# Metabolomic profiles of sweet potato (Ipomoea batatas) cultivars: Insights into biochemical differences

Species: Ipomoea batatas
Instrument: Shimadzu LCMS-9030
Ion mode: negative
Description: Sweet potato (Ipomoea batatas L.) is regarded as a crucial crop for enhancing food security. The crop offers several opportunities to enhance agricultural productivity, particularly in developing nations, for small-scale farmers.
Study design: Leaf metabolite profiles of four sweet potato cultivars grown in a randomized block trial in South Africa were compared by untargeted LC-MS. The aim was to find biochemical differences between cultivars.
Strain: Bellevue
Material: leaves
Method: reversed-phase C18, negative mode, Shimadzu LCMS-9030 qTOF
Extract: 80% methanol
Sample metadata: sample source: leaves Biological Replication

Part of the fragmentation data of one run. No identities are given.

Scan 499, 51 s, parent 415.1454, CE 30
ms2 <- data.frame(mz = c(191.053),
  intensity = c(999))

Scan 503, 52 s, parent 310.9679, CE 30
ms2 <- data.frame(mz = c(111.008),
  intensity = c(999))

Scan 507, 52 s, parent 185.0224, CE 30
ms2 <- data.frame(mz = c(179.849),
  intensity = c(999))

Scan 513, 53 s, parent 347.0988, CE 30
ms2 <- data.frame(mz = c(111.009, 123.008, 138.033, 182.980),
  intensity = c(656, 560, 999, 353))

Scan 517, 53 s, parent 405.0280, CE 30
ms2 <- data.frame(mz = c(111.009, 125.010, 191.019),
  intensity = c(999, 303, 392))

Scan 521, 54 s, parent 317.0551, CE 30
ms2 <- data.frame(mz = c(134.976, 148.990, 152.987, 164.986, 206.995, 225.007, 317.057),
  intensity = c(295, 551, 407, 542, 317, 999, 750))

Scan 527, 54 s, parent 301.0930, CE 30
ms2 <- data.frame(mz = c(123.008),
  intensity = c(999))

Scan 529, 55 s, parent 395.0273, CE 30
ms2 <- data.frame(mz = c(153.018),
  intensity = c(999))

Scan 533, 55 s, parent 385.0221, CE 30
ms2 <- data.frame(mz = c(120.936, 153.018, 175.890, 191.020, 192.185),
  intensity = c(279, 999, 331, 506, 311))

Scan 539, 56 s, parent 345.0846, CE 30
ms2 <- data.frame(mz = c(137.024, 296.581),
  intensity = c(999, 122))

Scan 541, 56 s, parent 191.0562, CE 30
ms2 <- data.frame(mz = c(111.008),
  intensity = c(999))

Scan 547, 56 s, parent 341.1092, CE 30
ms2 <- data.frame(mz = c(153.020),
  intensity = c(999))

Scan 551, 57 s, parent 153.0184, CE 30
ms2 <- data.frame(mz = c(108.020),
  intensity = c(999))

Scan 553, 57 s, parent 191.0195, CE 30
ms2 <- data.frame(mz = c(111.009),
  intensity = c(999))

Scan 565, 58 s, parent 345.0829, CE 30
ms2 <- data.frame(mz = c(137.024),
  intensity = c(999))

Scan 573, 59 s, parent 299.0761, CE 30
ms2 <- data.frame(mz = c(137.023),
  intensity = c(999))

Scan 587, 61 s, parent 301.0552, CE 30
ms2 <- data.frame(mz = c(121.028, 168.007),
  intensity = c(468, 999))

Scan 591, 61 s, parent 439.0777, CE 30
ms2 <- data.frame(mz = c(102.815),
  intensity = c(999))

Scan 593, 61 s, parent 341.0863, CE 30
ms2 <- data.frame(mz = c(133.028, 153.020),
  intensity = c(602, 999))

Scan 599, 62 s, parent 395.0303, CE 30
ms2 <- data.frame(mz = c(153.017, 241.002),
  intensity = c(999, 214))

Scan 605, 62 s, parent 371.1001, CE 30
ms2 <- data.frame(mz = c(191.056),
  intensity = c(999))

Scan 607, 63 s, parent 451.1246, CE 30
ms2 <- data.frame(mz = c(257.129),
  intensity = c(999))

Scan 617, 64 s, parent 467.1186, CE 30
ms2 <- data.frame(mz = c(151.040, 153.020),
  intensity = c(653, 999))

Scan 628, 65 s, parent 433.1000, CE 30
ms2 <- data.frame(mz = c(168.005, 270.196),
  intensity = c(999, 197))

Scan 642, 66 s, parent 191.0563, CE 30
ms2 <- data.frame(mz = c(127.040),
  intensity = c(999))

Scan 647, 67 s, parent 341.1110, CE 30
ms2 <- data.frame(mz = c(133.029, 153.020, 161.024),
  intensity = c(509, 431, 999))

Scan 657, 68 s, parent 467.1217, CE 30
ms2 <- data.frame(mz = c(125.024, 153.020),
  intensity = c(584, 999))

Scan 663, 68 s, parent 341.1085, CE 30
ms2 <- data.frame(mz = c(115.017, 135.045, 161.023),
  intensity = c(110, 318, 999))

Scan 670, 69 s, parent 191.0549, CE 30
ms2 <- data.frame(mz = c(111.008),
  intensity = c(999))

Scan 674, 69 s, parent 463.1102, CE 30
ms2 <- data.frame(mz = c(116.995, 168.007, 463.110),
  intensity = c(310, 999, 694))

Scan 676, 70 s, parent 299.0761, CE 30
ms2 <- data.frame(mz = c(126.905),
  intensity = c(999))

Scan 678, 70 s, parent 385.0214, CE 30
ms2 <- data.frame(mz = c(151.040, 153.019),
  intensity = c(375, 999))

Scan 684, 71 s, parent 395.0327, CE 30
ms2 <- data.frame(mz = c(153.020, 241.006),
  intensity = c(999, 464))

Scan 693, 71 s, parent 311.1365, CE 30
ms2 <- data.frame(mz = c(119.914),
  intensity = c(999))

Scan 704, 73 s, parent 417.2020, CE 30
ms2 <- data.frame(mz = c(128.034),
  intensity = c(999))

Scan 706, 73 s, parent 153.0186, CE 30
ms2 <- data.frame(mz = c(108.021),
  intensity = c(999))

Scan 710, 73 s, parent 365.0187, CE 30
ms2 <- data.frame(mz = c(119.501),
  intensity = c(999))

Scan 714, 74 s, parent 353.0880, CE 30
ms2 <- data.frame(mz = c(191.057),
  intensity = c(999))

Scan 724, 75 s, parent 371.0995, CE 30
ms2 <- data.frame(mz = c(173.047),
  intensity = c(999))

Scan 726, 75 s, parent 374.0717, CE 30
ms2 <- data.frame(mz = c(221.266, 359.966),
  intensity = c(999, 947))

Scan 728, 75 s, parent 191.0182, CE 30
ms2 <- data.frame(mz = c(111.007),
  intensity = c(999))

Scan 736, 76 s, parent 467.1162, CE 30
ms2 <- data.frame(mz = c(137.023, 161.025),
  intensity = c(553, 999))

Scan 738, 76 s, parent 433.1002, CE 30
ms2 <- data.frame(mz = c(168.005),
  intensity = c(999))

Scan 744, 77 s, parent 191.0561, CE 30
ms2 <- data.frame(mz = c(111.009),
  intensity = c(999))

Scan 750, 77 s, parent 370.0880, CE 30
ms2 <- data.frame(mz = c(190.046),
  intensity = c(999))

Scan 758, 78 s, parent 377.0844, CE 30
ms2 <- data.frame(mz = c(377.081),
  intensity = c(999))

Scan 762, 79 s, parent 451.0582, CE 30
ms2 <- data.frame(mz = c(123.045, 125.024, 137.024, 151.038, 179.034, 191.056, 203.072, 205.050, 245.082, 289.072),
  intensity = c(92, 148, 94, 108, 234, 97, 314, 290, 526, 999))

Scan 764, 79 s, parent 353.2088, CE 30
ms2 <- data.frame(mz = c(107.050, 111.044, 127.040, 134.037, 135.045, 161.023, 173.046, 179.035, 191.056, 191.135),
  intensity = c(31, 36, 35, 92, 819, 70, 43, 343, 999, 38))

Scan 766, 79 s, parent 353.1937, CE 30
ms2 <- data.frame(mz = c(127.040, 133.030, 134.036, 135.045, 161.025, 173.044, 179.035, 191.056, 191.137, 191.151),
  intensity = c(37, 21, 92, 797, 49, 18, 284, 999, 31, 22))

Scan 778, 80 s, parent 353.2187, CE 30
ms2 <- data.frame(mz = c(111.045, 127.040, 134.036, 135.045, 135.113, 161.024, 173.045, 179.035, 191.056, 191.147),
  intensity = c(26, 26, 77, 797, 26, 52, 41, 350, 999, 27))

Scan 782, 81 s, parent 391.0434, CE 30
ms2 <- data.frame(mz = c(216.991),
  intensity = c(999))

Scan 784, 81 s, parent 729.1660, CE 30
ms2 <- data.frame(mz = c(375.071),
  intensity = c(999))

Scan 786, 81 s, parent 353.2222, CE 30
ms2 <- data.frame(mz = c(111.045, 127.040, 134.037, 135.045, 135.121, 161.024, 173.046, 179.035, 191.056, 191.133),
  intensity = c(33, 24, 95, 777, 26, 27, 32, 317, 999, 28))

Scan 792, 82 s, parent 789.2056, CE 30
ms2 <- data.frame(mz = c(267.029, 285.038, 356.416, 517.124, 627.167, 789.211),
  intensity = c(639, 699, 402, 999, 702, 563))

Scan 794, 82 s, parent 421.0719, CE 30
ms2 <- data.frame(mz = c(179.034, 201.016, 259.031, 375.071),
  intensity = c(520, 604, 176, 999))

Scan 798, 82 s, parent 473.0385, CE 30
ms2 <- data.frame(mz = c(135.046, 179.037, 191.056),
  intensity = c(464, 507, 999))

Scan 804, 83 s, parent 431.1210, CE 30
ms2 <- data.frame(mz = c(137.024),
  intensity = c(999))

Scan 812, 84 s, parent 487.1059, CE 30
ms2 <- data.frame(mz = c(179.033, 245.084, 289.071, 375.063),
  intensity = c(135, 192, 999, 99))

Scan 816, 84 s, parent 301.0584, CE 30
ms2 <- data.frame(mz = c(124.016, 125.024, 149.997, 168.007),
  intensity = c(231, 616, 330, 999))

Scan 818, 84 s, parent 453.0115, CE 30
ms2 <- data.frame(mz = c(388.046),
  intensity = c(999))
